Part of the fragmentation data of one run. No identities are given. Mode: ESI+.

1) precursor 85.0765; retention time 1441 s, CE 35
++++ [>50%]:
85.077
+++ [20-50%]:
58.066
++ [5-20%]:
68.050
+ [<5%]:
53.077 55.074

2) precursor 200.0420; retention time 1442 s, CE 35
++++ [>50%]:
150.976 177.026
+++ [20-50%]:
132.966 136.000 154.010 159.016 168.987 194.987
++ [5-20%]:
117.981 134.012 134.999 135.992 141.001 152.974 153.009 158.026 173.992 176.025 176.980 178.005 200.042
+ [<5%]:
99.971 133.967 158.016

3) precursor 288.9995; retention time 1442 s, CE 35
++++ [>50%]:
192.989 195.987 210.999 270.929
+++ [20-50%]:
61.046 84.081 277.070

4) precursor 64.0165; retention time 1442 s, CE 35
++++ [>50%]:
51.486 55.080 56.808 57.200 57.624 61.752 61.871

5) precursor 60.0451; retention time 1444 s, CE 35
++++ [>50%]:
60.045

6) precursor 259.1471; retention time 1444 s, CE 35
++++ [>50%]:
209.968 212.977 212.988 223.199
+++ [20-50%]:
53.055 55.069 92.069 126.946 173.992 191.957 235.992 249.940

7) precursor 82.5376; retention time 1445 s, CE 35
++++ [>50%]:
71.030
+++ [20-50%]:
80.035

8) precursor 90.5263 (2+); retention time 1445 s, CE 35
++++ [>50%]:
56.966 72.081
+++ [20-50%]:
67.511 76.516
++ [5-20%]:
60.045 73.085 79.019 85.521 88.024
+ [<5%]:
70.066

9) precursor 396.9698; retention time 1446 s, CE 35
++++ [>50%]:
214.147
+++ [20-50%]:
192.990 214.160 216.006 326.886 370.897
++ [5-20%]:
60.953 79.011 93.986 106.903 111.038 137.148 160.993 173.872 195.791 196.897 211.000 234.016 273.978 306.289

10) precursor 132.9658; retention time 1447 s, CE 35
++++ [>50%]:
72.081 132.966
+++ [20-50%]:
50.805 54.212 55.708 57.667 66.268 66.338 74.723 78.665 90.270

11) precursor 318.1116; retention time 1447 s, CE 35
++++ [>50%]:
290.090 295.096 313.106
+++ [20-50%]:
248.043 254.033
++ [5-20%]:
201.007 219.017 230.033 268.049 270.064 272.043 272.080 288.075
+ [<5%]:
286.059 318.111

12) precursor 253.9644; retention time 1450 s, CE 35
++++ [>50%]:
212.938 230.949
+++ [20-50%]:
248.947
++ [5-20%]:
221.053
+ [<5%]:
248.959

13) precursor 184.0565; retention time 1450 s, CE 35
++++ [>50%]:
117.051 135.061 137.997 156.008 161.041
+++ [20-50%]:
118.035 136.045 136.996 143.030 143.048 155.007 161.013 161.059 179.024 179.051
++ [5-20%]:
100.025 119.987 120.014 120.033 154.010 178.023 178.934 179.069 184.057
+ [<5%]:
99.041 143.054 157.932 179.005

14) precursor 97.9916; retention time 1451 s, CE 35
++++ [>50%]:
56.966

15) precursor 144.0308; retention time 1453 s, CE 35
++++ [>50%]:
72.081
+++ [20-50%]:
88.076 103.071

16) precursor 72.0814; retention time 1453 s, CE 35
++++ [>50%]:
72.081
+++ [20-50%]:
55.055
++ [5-20%]:
57.058

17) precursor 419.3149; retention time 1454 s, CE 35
++++ [>50%]:
128.953
+++ [20-50%]:
78.947 79.085 149.023 237.954 330.853 348.881 392.889 408.486

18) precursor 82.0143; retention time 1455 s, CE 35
++++ [>50%]:
71.030
+++ [20-50%]:
80.035

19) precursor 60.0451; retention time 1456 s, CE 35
++++ [>50%]:
60.045

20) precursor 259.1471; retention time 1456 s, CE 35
++++ [>50%]:
212.977 222.862 222.873
+++ [20-50%]:
63.077 64.005 126.946 189.916

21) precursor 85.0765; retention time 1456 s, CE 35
++++ [>50%]:
85.077
+++ [20-50%]:
58.066
++ [5-20%]:
68.050

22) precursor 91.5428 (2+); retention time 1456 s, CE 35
++++ [>50%]:
80.035 100.025 118.035
++ [5-20%]:
50.834 59.344 62.952 64.067 67.546 68.846 69.387 72.102 75.418 79.324 80.483 99.851 101.025 106.236 106.859 130.213 153.122

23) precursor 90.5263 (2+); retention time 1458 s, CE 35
++++ [>50%]:
56.966 72.081
+++ [20-50%]:
67.511 76.516 79.018
++ [5-20%]:
58.505 60.045 70.066 72.045 73.085 85.521 88.024

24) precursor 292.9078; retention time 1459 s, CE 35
++++ [>50%]:
128.954
+++ [20-50%]:
292.908
++ [5-20%]:
226.936

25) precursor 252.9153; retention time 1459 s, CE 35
++++ [>50%]:
128.954
+++ [20-50%]:
226.936

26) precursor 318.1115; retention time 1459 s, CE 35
++++ [>50%]:
290.091 295.096 313.106
+++ [20-50%]:
248.044 254.033
++ [5-20%]:
128.953 201.007 219.017 230.033 268.049 270.065 272.044 272.080 288.075 292.923
+ [<5%]:
318.112

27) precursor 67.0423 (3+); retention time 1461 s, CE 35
++++ [>50%]:
63.831 65.039 72.247 72.269 75.491 77.353 93.179 99.796 123.620 127.333 140.313 168.161 194.418

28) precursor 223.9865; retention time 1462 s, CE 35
++++ [>50%]:
174.991 178.005 197.974
+++ [20-50%]:
134.999 153.009 156.981 178.023 179.964 201.020
++ [5-20%]:
132.946 150.026 162.965 179.996 188.232 196.973 198.008 200.939 203.897

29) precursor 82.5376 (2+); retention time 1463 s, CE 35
++++ [>50%]:
71.030
+++ [20-50%]:
80.035
++ [5-20%]:
71.530 82.538 100.025
+ [<5%]:
62.025 118.035

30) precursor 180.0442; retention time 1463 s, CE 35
++++ [>50%]:
134.012
+++ [20-50%]:
116.002 152.023 174.991
++ [5-20%]:
56.966 62.982 97.992 156.981 157.028
+ [<5%]:
134.999

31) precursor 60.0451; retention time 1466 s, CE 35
++++ [>50%]:
60.045

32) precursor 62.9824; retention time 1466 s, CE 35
++++ [>50%]:
62.982
+ [<5%]:
57.345

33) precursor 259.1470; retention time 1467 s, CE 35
++++ [>50%]:
220.181
+++ [20-50%]:
58.060 60.061 63.095 72.998 83.108 106.007 128.866 191.851

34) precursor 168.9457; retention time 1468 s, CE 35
++++ [>50%]:
128.953

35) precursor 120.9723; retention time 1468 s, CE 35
++++ [>50%]:
62.982 120.972
++ [5-20%]:
55.963 69.055 73.068 73.099 81.885 110.101

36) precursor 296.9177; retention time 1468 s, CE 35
++++ [>50%]:
128.954
+++ [20-50%]:
234.917
+ [<5%]:
252.928

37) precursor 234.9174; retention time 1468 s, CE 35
++++ [>50%]:
128.954

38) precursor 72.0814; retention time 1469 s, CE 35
++++ [>50%]:
72.081
+++ [20-50%]:
55.055
++ [5-20%]:
57.058
+ [<5%]:
53.039 56.050

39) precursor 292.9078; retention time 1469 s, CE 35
++++ [>50%]:
128.954
+++ [20-50%]:
292.908
++ [5-20%]:
226.936

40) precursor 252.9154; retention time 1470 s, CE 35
++++ [>50%]:
128.954
+++ [20-50%]:
226.936

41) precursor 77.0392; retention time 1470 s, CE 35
++++ [>50%]:
51.024 77.039
+++ [20-50%]:
50.016 53.039
++ [5-20%]:
50.360 58.384 69.238 69.278
+ [<5%]:
66.276 72.257

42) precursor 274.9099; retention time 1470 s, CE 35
++++ [>50%]:
128.954
++ [5-20%]:
234.918 274.910

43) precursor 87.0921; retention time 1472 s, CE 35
++++ [>50%]:
70.066
+++ [20-50%]:
87.092

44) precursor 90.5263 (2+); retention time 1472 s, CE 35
++++ [>50%]:
56.966 72.081
+++ [20-50%]:
67.511 76.516
++ [5-20%]:
60.045 70.066 73.085 79.018 85.521 88.023

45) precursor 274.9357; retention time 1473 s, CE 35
++++ [>50%]:
128.954
++ [5-20%]:
234.918

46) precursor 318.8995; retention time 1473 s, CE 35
++++ [>50%]:
128.954
+++ [20-50%]:
274.910
++ [5-20%]:
234.917

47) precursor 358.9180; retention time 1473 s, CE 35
++++ [>50%]:
128.953

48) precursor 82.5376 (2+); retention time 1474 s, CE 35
++++ [>50%]:
71.030
+++ [20-50%]:
80.035
++ [5-20%]:
71.530 100.025
+ [<5%]:
82.538

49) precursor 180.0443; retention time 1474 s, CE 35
++++ [>50%]:
134.013
+++ [20-50%]:
116.002 152.023
++ [5-20%]:
56.966 57.071 62.982 97.992 156.981 157.028 174.992
+ [<5%]:
136.950

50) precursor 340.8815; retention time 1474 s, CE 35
++++ [>50%]:
128.953
++ [5-20%]:
234.918 340.882

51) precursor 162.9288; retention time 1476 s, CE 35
++++ [>50%]:
136.950
++ [5-20%]:
62.982 89.060 162.929
+ [<5%]:
57.071

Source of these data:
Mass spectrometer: Q Exactive
Run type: pooled QC
Method: HILIC positive mode DDA
Sample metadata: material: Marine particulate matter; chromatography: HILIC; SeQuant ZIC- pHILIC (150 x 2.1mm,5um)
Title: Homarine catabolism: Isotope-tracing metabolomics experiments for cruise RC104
